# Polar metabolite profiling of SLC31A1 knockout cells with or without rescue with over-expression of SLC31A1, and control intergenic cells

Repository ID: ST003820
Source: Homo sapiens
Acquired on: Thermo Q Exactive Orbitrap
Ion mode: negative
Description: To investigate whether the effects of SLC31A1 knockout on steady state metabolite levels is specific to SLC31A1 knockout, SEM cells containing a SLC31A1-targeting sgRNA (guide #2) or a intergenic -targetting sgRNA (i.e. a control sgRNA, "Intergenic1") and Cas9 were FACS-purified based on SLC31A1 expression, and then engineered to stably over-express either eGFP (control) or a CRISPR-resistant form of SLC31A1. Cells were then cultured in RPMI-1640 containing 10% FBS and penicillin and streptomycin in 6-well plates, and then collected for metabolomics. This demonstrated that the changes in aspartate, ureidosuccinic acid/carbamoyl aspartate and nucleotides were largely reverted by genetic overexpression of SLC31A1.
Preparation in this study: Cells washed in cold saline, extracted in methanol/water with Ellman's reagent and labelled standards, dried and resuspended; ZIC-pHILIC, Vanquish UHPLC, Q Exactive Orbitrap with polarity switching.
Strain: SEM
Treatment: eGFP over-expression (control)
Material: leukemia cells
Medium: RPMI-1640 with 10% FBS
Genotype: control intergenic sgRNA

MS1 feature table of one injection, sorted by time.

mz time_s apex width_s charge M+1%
232.925 9 6.1e5 3 - -
171.068 14 4.8e6 6 1 7
122.036 14 4.7e6 6 - -
130.041 14 4.7e6 7 1 6
121.052 14 4.5e6 6 - -
157.052 14 4.1e6 7 - -
136.052 14 4.1e6 6 - -
175.063 14 4.0e6 6 - -
118.041 14 3.8e6 6 - -
163.063 14 3.7e6 6 - -
133.052 14 3.7e6 6 - -
159.068 14 3.1e6 6 - -
172.958 14 3.0e6 6 - -
147.068 14 2.9e6 6 - -
119.025 14 2.8e6 6 - -
162.067 14 2.5e6 6 - -
160.052 14 2.5e6 6 - -
161.047 14 2.5e6 6 - -
187.063 14 2.5e6 6 - -
189.078 14 2.5e6 6 - -
150.067 14 2.4e6 6 - -
121.041 14 2.4e6 6 - -
107.025 14 2.3e6 6 - -
108.020 14 2.1e6 6 - -
164.047 14 2.1e6 6 - -
186.079 14 2.0e6 6 - -
202.074 14 2.0e6 6 - -
172.063 14 2.0e6 6 - -
173.047 14 2.0e6 6 - -
144.057 14 1.9e6 6 - -
125.036 14 1.9e6 6 - -
111.020 14 1.9e6 6 - -
146.036 14 1.9e6 6 - -
214.074 14 1.9e6 6 - -
149.047 14 1.9e6 6 - -
90.010 14 1.8e6 6 - -
178.062 14 1.7e6 6 - -
184.063 14 1.7e6 7 - -
177.078 14 1.7e6 7 - -
152.047 14 1.7e6 6 - -
198.079 14 1.7e6 6 - -
205.073 14 1.6e6 6 - -
201.078 14 1.6e6 7 - -
216.089 14 1.6e6 6 - -
166.062 14 1.5e6 6 - -
191.058 14 1.5e6 6 - -
135.068 14 1.5e6 6 - -
154.948 14 1.5e6 6 - -
176.047 14 1.5e6 6 - -
179.058 14 1.4e6 6 - -
108.057 14 1.4e6 6 - -
150.031 14 1.4e6 6 - -
174.067 14 1.4e6 6 - -
123.020 14 1.4e6 6 - -
146.072 14 1.3e6 7 - -
158.036 14 1.3e6 6 - -
228.089 14 1.3e6 3 - -
232.925 14 1.3e6 3 - -
104.026 14 1.3e6 6 - -
135.057 14 1.3e6 6 - -
210.079 14 1.2e6 7 - -
199.063 14 1.2e6 6 - -
183.068 14 1.2e6 7 - -
138.067 14 1.2e6 6 - -
217.073 14 1.2e6 6 - -
173.083 14 1.2e6 7 - -
151.051 14 1.1e6 6 - -
193.073 14 1.1e6 6 - -
200.094 14 1.1e6 7 - -
138.031 14 1.1e6 6 - -
160.063 14 1.1e6 6 - -
203.058 14 1.1e6 6 - -
162.031 14 1.1e6 6 - -
200.058 14 1.1e6 6 - -
139.051 14 1.1e6 6 - -
188.058 14 1.1e6 6 - -
135.020 14 1.0e6 6 - -
190.074 14 1.0e6 6 - -
172.052 14 1.0e6 6 - -
174.079 14 1.0e6 6 - -
149.036 14 1.0e6 6 - -
185.083 14 1.0e6 7 - -
226.074 14 1.0e6 3 - -
225.090 14 1.0e6 3 - -
113.036 14 1.0e6 6 - -
140.047 14 9.8e5 6 - -
117.021 14 9.8e5 4 - -
190.062 14 9.8e5 6 - -
255.100 14 9.8e5 3 - -
218.069 14 9.6e5 6 - -
158.047 14 9.6e5 6 - -
93.009 14 9.5e5 6 - -
212.094 14 9.3e5 7 - -
232.084 14 9.2e5 3 - -
143.036 14 8.8e5 7 - -
244.084 14 8.8e5 3 - -
241.085 14 8.8e5 3 - -
169.052 14 8.6e5 7 - -
185.047 14 8.6e5 6 - -
204.089 14 8.3e5 6 - -
219.089 14 8.2e5 6 - -
110.025 14 8.2e5 6 - -
151.063 14 8.2e5 6 - -
240.090 14 8.2e5 3 - -
246.100 14 8.2e5 3 - -
94.030 14 8.1e5 13 - -
211.074 14 8.0e5 6 - -
182.047 14 7.9e5 6 - -
230.069 14 7.9e5 3 - -
230.105 14 7.9e5 3 - -
149.083 14 7.8e5 6 - -
177.042 14 7.7e5 6 - -
134.072 14 7.7e5 6 - -
161.083 14 7.7e5 7 - -
242.105 14 7.7e5 3 - -
154.062 14 7.6e5 6 - -
203.094 14 7.5e5 7 - -
191.094 14 7.3e5 6 - -
153.031 14 7.3e5 6 - -
213.078 14 7.3e5 7 - -
137.047 14 7.1e5 6 - -
213.090 14 7.1e5 7 - -
127.051 14 7.1e5 6 - -
229.085 14 7.0e5 3 - -
165.078 14 7.0e5 6 - -
237.090 14 7.0e5 3 - -
194.057 14 6.7e5 6 - -
215.094 14 6.6e5 7 - -
170.047 14 6.6e5 9 - -
180.078 14 6.6e5 6 - -
253.085 14 6.6e5 3 - -
243.100 14 6.6e5 3 - -
207.089 14 6.6e5 6 - -
164.083 14 6.6e5 6 - -
126.031 14 6.5e5 6 - -
271.095 14 6.5e5 3 - -
231.089 14 6.4e5 3 - -
215.058 14 6.4e5 6 - -
176.083 14 6.4e5 6 - -
269.116 14 6.3e5 3 - -
189.042 14 6.3e5 6 - -
188.094 14 6.2e5 6 - -
192.078 14 6.2e5 6 - -
239.105 14 6.1e5 4 - -
96.057 14 6.1e5 6 - -
258.100 14 6.1e5 3 - -
220.084 14 6.0e5 7 - -
158.072 14 6.0e5 7 - -
257.116 14 5.9e5 3 - -
163.051 14 5.8e5 6 - -
165.042 14 5.8e5 6 - -
199.074 14 5.8e5 6 - -
126.020 14 5.7e5 6 - -
188.047 14 5.7e5 7 - -
256.085 14 5.7e5 3 - -
221.068 14 5.6e5 4 - -
285.111 14 5.6e5 3 - -
227.069 14 5.6e5 3 - -
228.089 39 1.2e6 6 - -
154.948 39 1.1e6 4 - -
117.021 39 8.6e5 7 - -
244.084 39 7.9e5 6 - -
243.100 39 7.8e5 3 - -
232.084 39 7.6e5 3 - -
237.090 39 7.6e5 3 - -
242.105 39 6.8e5 6 - -
230.068 39 6.4e5 7 - -
223.074 39 6.0e5 3 - -
253.085 39 5.9e5 6 - -
224.095 39 5.8e5 3 - -
257.116 39 5.8e5 3 - -
275.014 42 2.0e6 3 1 12
225.090 42 8.8e5 3 - -
255.100 42 8.3e5 6 - -
226.074 42 8.2e5 6 - -
223.074 42 7.6e5 3 - -
240.089 42 7.5e5 6 - -
230.105 42 7.2e5 6 - -
241.085 42 7.1e5 6 - -
267.100 42 5.8e5 3 - -
269.116 42 5.7e5 3 - -
362.994 42 5.6e5 4 - -
82.030 46 8.2e5 86 - -
117.021 46 6.1e5 6 - -
228.089 51 1.7e6 3 - -
225.090 51 1.4e6 3 - -
255.100 51 1.2e6 3 1 3
226.074 51 1.1e6 3 - -
237.090 51 1.1e6 3 - -
240.089 51 1.0e6 3 - -
241.085 51 1.0e6 3 - -
230.105 51 9.7e5 3 - -
244.084 51 9.4e5 3 - -
239.105 51 9.4e5 3 - -
243.100 51 9.1e5 3 - -
267.100 51 8.7e5 3 - -
242.105 51 8.6e5 3 - -
232.084 51 8.5e5 3 - -
224.094 51 8.4e5 3 - -
251.105 51 8.2e5 3 - -
